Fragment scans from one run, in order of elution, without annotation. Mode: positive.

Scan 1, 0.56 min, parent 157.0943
strong (>30%): 115.054 130.065 132.082
medium (5-30%): 103.056 105.066 116.073 117.059 131.075 142.059 143.073

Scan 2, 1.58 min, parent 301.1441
strong (>30%): 163.073 165.088
medium (5-30%): 105.072 111.074 124.986 130.064 136.059 138.075 157.073 177.082 195.097 209.106 211.083 227.136 241.156 254.143 261.136
weak (<5%): 127.063 164.070 166.089 185.080 208.088

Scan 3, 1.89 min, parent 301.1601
strong (>30%): 163.075 165.089
medium (5-30%): 98.072 130.069 138.077 157.078 177.089 185.067 195.089 209.110 255.118 256.117 282.126
weak (<5%): 123.073 124.071 137.073 151.078 164.074 166.095 182.089 237.113 254.132

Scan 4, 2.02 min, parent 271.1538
strong (>30%): 163.073 165.090 211.147
medium (5-30%): 93.071 96.081 109.079 122.089 124.005 127.104 137.065 138.076 147.030 161.081 164.077 166.094 168.136 183.150 186.030 212.151 241.133 249.106 253.097

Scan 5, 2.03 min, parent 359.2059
strong (>30%): 177.091
medium (5-30%): 107.041 143.010 151.075 163.067 169.073 178.091 206.030 207.102 211.151 253.144 267.133 293.145 315.133 357.257 359.205
weak (<5%): 157.089 165.099 179.020

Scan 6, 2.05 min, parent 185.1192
strong (>30%): 115.055 183.093
medium (5-30%): 116.056 143.065 168.073 182.086
weak (<5%): 113.965 129.070 130.064 140.053 141.067 142.066 149.053 167.062 181.066

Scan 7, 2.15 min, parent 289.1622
strong (>30%): 125.070 165.089
medium (5-30%): 99.096 118.068 120.048 126.079 132.045 143.010 146.062 151.077 153.070 163.077 164.080 174.054 179.014 195.080
weak (<5%): 91.048 124.998 136.047 166.101 196.087 239.063

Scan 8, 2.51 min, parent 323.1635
strong (>30%): 143.003 161.014 179.025 222.103 229.073 259.088
medium (5-30%): 124.990 148.061 159.032 173.053 177.052 191.061 197.034 209.070 211.066 223.099 224.100 241.078 247.085 260.091 263.110 277.097

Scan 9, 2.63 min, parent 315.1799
strong (>30%): 163.074
medium (5-30%): 109.056 164.076 165.094 177.089 209.118
weak (<5%): 123.064 136.065 146.056 149.066 151.075 158.058 166.094 178.089 179.090 195.076 210.123 239.128 243.141 270.154 295.101 315.179

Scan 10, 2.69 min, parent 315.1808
strong (>30%): 163.074
medium (5-30%): 164.076 165.082 177.092 209.114
weak (<5%): 96.053 109.053 138.078 146.041 151.078 166.100 178.093 207.107 239.126 253.147 270.134 285.170 298.141 313.233

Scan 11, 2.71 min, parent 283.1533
strong (>30%): 177.092
medium (5-30%): 94.035 96.058 149.066 151.070 178.096 212.121 223.069 238.085 281.103
weak (<5%): 163.058 196.077 221.119 253.140

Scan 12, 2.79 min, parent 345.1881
strong (>30%): 163.073 177.089
medium (5-30%): 164.076 178.091 207.099 209.116 239.124 253.144
weak (<5%): 96.058 107.030 134.050 137.055 150.078 151.071 193.137 195.112 201.092 210.111 221.116 240.135 281.124 343.176

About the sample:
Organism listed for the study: Actinomyces
Acquired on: micrOTOF-Q II
Run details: treatment: monoculture
Project: Marine Actinos including LomC and Lym standards
Accession: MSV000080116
